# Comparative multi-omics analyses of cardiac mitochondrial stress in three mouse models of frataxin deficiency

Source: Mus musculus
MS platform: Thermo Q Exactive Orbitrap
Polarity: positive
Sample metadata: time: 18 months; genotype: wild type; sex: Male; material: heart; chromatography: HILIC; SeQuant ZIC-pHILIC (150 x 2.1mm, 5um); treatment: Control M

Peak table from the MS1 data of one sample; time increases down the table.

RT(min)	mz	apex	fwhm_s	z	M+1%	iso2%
12.97	189.066	2.5e4	51	-	-	-
12.99	219.005	4.3e4	13	-	-	-
12.99	212.149	2.5e4	24	-	-	-
13.01	151.626	5.4e4	28	-	-	-
13.01	273.037	5.1e4	14	-	-	-
13.01	168.102	2.6e4	47	-	-	-
13.03	221.150	5.6e4	18	-	-	-
13.03	313.029	4.8e4	13	-	-	-
13.03	210.170	3.1e4	297	-	-	-
13.03	277.201	2.7e4	285	-	-	-
13.06	330.073	7.6e4	37	-	-	-
13.06	436.866	4.7e4	41	-	-	-
13.06	297.917	3.9e4	19	-	-	-
13.08	183.975	1.1e5	37	-	-	-
13.08	427.095	1.0e5	13	-	-	-
13.08	452.844	6.8e4	21	-	-	-
13.08	438.855	5.3e4	17	-	-	-
13.08	370.052	4.9e4	50	-	-	-
13.08	358.876	4.6e4	40	-	-	-
13.08	360.884	3.9e4	15	-	-	-
13.08	338.902	3.6e4	32	-	-	-
13.08	279.072	2.9e4	12	-	-	-
13.10	395.893	4.4e4	27	-	-	-
13.10	380.858	4.2e4	13	-	-	-
13.10	243.074	4.1e4	27	-	-	-
13.12	316.961	1.1e5	48	-	-	-
13.14	240.925	1.3e5	38	-	-	-
13.14	360.140	4.0e4	16	-	-	-
13.14	833.242	2.7e4	73	-	-	-
13.14	123.060	2.6e4	24	-	-	-
13.16	142.948	3.2e5	21	-	-	-
13.16	460.837	5.9e4	17	-	-	-
13.16	379.916	4.4e4	17	-	-	-
13.16	114.070	3.2e4	43	-	-	-
13.16	332.074	2.9e4	18	-	-	-
13.19	262.907	1.6e5	18	-	-	-
13.19	688.138	8.6e4	15	1	29	-
13.19	300.984	5.9e4	48	-	-	-
13.19	164.930	5.6e4	21	-	-	-
13.19	148.004	4.1e4	35	-	-	-
13.19	275.935	3.7e4	28	-	-	-
13.19	382.866	3.5e4	12	-	-	-
13.19	158.922	2.6e4	13	-	-	-
13.21	204.154	1.7e5	22	-	-	-
13.21	194.103	3.0e4	42	-	-	-
13.21	354.941	2.8e4	8	-	-	-
13.21	390.911	2.7e4	9	-	-	-
13.21	139.058	2.6e4	23	-	-	-
13.21	452.918	2.6e4	6	-	-	-
13.23	311.979	5.7e4	13	-	-	-
13.23	296.001	4.5e4	10	-	-	-
13.23	316.985	2.7e4	9	-	-	-
13.25	178.993	8.1e4	12	-	-	-
13.25	176.103	3.0e4	17	-	-	-
13.25	260.035	2.9e4	10	-	-	-
13.27	160.076	7.9e4	110	-	-	-
13.27	255.029	5.2e4	14	-	-	-
13.27	506.007	4.4e4	9	-	-	-
13.27	214.029	3.5e4	13	-	-	-
13.29	190.098	5.3e4	77	-	-	-
13.29	617.101	4.9e4	19	-	-	-
13.29	375.224	4.8e4	14	-	-	-
13.29	727.123	3.8e4	11	-	-	-
13.29	284.197	3.0e4	50	-	-	-
13.29	204.148	3.0e4	13	-	-	-
13.31	152.057	3.2e5	15	-	-	-
13.31	366.097	8.5e4	13	-	-	-
13.31	128.046	3.2e4	126	-	-	-
13.31	578.926	2.9e4	21	-	-	-
13.33	147.113	2.4e5	20	-	-	-
13.33	103.087	1.3e5	413	-	-	-
13.33	589.045	1.1e5	19	-	-	-
13.33	188.115	4.0e4	11	-	-	-
13.33	87.055	2.8e4	52	-	-	-
13.35	624.095	2.5e5	13	1	20	-
13.35	646.078	1.1e5	14	-	-	-
13.35	402.056	3.1e4	14	-	-	-
13.35	218.154	2.8e4	138	-	-	-
13.38	322.090	6.3e4	11	-	-	-
13.38	849.075	5.2e4	13	-	-	-
13.38	567.062	3.1e4	9	-	-	-
13.40	405.009	3.5e5	17	1	12	-
13.40	422.036	2.8e5	21	1	12	-
13.40	538.082	7.6e4	15	-	-	-
13.40	665.039	7.0e4	14	-	-	-
13.40	109.028	6.5e4	17	-	-	-
13.40	825.061	4.7e4	10	-	-	-
13.40	364.100	4.2e4	12	-	-	-
13.40	302.064	4.2e4	22	-	-	-
13.40	884.126	3.8e4	6	-	-	-
13.40	656.991	2.6e4	10	-	-	-
13.42	140.011	3.1e5	17	-	-	-
13.42	284.053	1.9e5	13	-	-	-
13.42	98.984	1.9e5	15	-	-	-
13.42	260.053	1.7e5	14	-	-	-
13.42	266.042	1.4e5	14	-	-	-
13.42	565.031	1.1e5	17	-	-	-
13.42	781.097	9.0e4	12	-	-	-
13.42	803.079	7.7e4	12	-	-	-
13.42	503.056	6.7e4	13	-	-	-
13.42	242.042	6.7e4	15	-	-	-
13.42	298.993	6.5e4	18	-	-	-
13.42	306.095	5.5e4	14	-	-	-
13.42	827.093	5.2e4	13	-	-	-
13.42	494.107	3.0e4	12	-	-	-
13.42	740.979	2.5e4	10	-	-	-
13.44	389.096	3.0e5	14	1	12	-
13.44	359.085	1.1e5	14	-	-	-
13.44	559.013	2.9e4	10	-	-	-
13.46	416.374	6.1e4	141	-	-	-
13.46	437.988	3.9e4	19	-	-	-
13.48	255.098	2.2e5	44	1	17	-
13.48	340.011	6.2e4	15	-	-	-
13.48	345.016	3.5e4	14	-	-	-
13.50	494.938	4.8e4	22	-	-	-
13.50	478.960	3.3e4	18	-	-	-
13.53	305.001	1.8e5	22	-	-	-
13.53	424.960	3.8e4	24	-	-	-
13.53	554.122	3.4e4	13	-	-	-
13.53	516.920	2.8e4	10	-	-	-
13.53	419.316	2.8e4	17	-	-	-
13.53	123.060	2.7e4	21	-	-	-
13.55	402.978	1.5e5	23	-	-	-
13.55	277.103	3.2e4	10	-	-	-
13.55	175.087	2.6e4	245	-	-	-
13.57	744.083	2.1e5	14	1	24	-
13.57	185.129	9.7e4	23	-	-	-
13.57	123.051	3.1e4	324	-	-	-
13.57	214.647	2.5e4	14	-	-	-
13.59	74.071	2.6e4	7	-	-	-
13.61	370.052	3.6e4	13	-	-	-
13.61	410.086	3.4e4	13	-	-	-
13.61	426.992	3.0e4	14	-	-	-
13.61	320.109	3.0e4	9	-	-	-
13.61	416.873	2.8e4	8	-	-	-
13.63	566.079	3.1e4	10	-	-	-
13.63	124.053	2.7e4	244	-	-	-
13.66	218.984	1.0e5	64	-	-	-
13.66	262.907	8.6e4	13	-	-	-
13.66	260.011	7.1e4	61	-	-	-
13.66	373.911	4.8e4	16	-	-	-
13.66	275.935	3.3e4	12	-	-	-
13.66	168.102	2.7e4	12	-	-	-
13.68	183.975	9.3e4	17	-	-	-
13.68	297.917	5.2e4	16	-	-	-
13.68	252.993	3.7e4	10	-	-	-
13.68	318.059	3.4e4	17	-	-	-
13.70	240.925	6.4e4	13	-	-	-
13.72	529.987	6.0e4	16	-	-	-
13.72	362.063	5.0e4	13	-	-	-
13.72	228.171	3.3e4	21	-	-	-
13.74	508.004	3.3e5	37	1	11	-
13.74	340.081	2.4e5	21	1	12	-
13.74	263.087	1.0e5	14	-	-	-
13.74	176.038	4.4e4	12	-	-	-
13.74	571.000	4.2e4	39	-	-	-
13.74	288.048	2.9e4	16	-	-	-
13.76	290.098	7.0e4	21	-	-	-
13.76	394.092	3.5e4	13	-	-	-
13.76	140.107	2.8e4	295	-	-	-
13.76	213.123	2.7e4	21	-	-	-
13.79	189.169	7.9e4	9	-	-	-
13.79	209.129	5.9e4	23	-	-	-
13.79	177.102	4.3e4	104	-	-	-
13.79	189.149	3.6e4	19	-	-	-
13.79	173.129	3.4e4	286	-	-	-
13.79	114.070	3.2e4	9	-	-	-
13.79	170.118	2.9e4	224	-	-	-
13.79	122.086	2.7e4	26	-	-	-
13.79	123.060	2.7e4	38	-	-	-
13.79	310.087	2.5e4	12	-	-	-
13.81	657.124	1.0e5	19	1	28	-
13.81	749.083	6.6e4	18	-	-	-
13.81	404.175	4.9e4	18	-	-	-
13.81	173.071	3.8e4	112	-	-	-
13.81	274.014	3.5e4	15	-	-	-
13.81	237.170	2.7e4	311	-	-	-
13.83	298.187	3.1e5	15	1	15	-
13.83	205.155	1.4e5	18	-	-	-
13.83	249.072	7.6e4	14	-	-	-
13.83	190.157	7.5e4	15	-	-	-
13.83	227.223	6.1e4	56	-	-	-
13.83	70.570	2.9e4	13	-	-	-
13.83	175.119	2.7e4	13	-	-	-
13.85	307.083	3.0e5	13	2	25	-
13.85	158.165	1.3e5	23	-	-	-
13.85	215.223	4.7e4	18	-	-	-
13.85	146.165	4.7e4	25	-	-	-
13.85	733.105	3.0e4	10	-	-	-
13.85	203.126	2.9e4	170	-	-	-
13.87	291.702	8.5e4	66	-	-	-
13.87	189.153	7.7e4	17	-	-	-
13.87	144.138	6.6e4	31	-	-	-
13.87	270.148	3.3e4	129	-	-	-
13.87	207.124	3.0e4	283	-	-	-
13.87	189.172	2.7e4	12	-	-	-
13.89	651.107	7.9e4	15	1	24	-
13.89	637.116	6.5e4	18	-	-	-
13.91	735.095	5.3e4	17	-	-	-
13.91	75.100	3.1e4	290	-	-	-
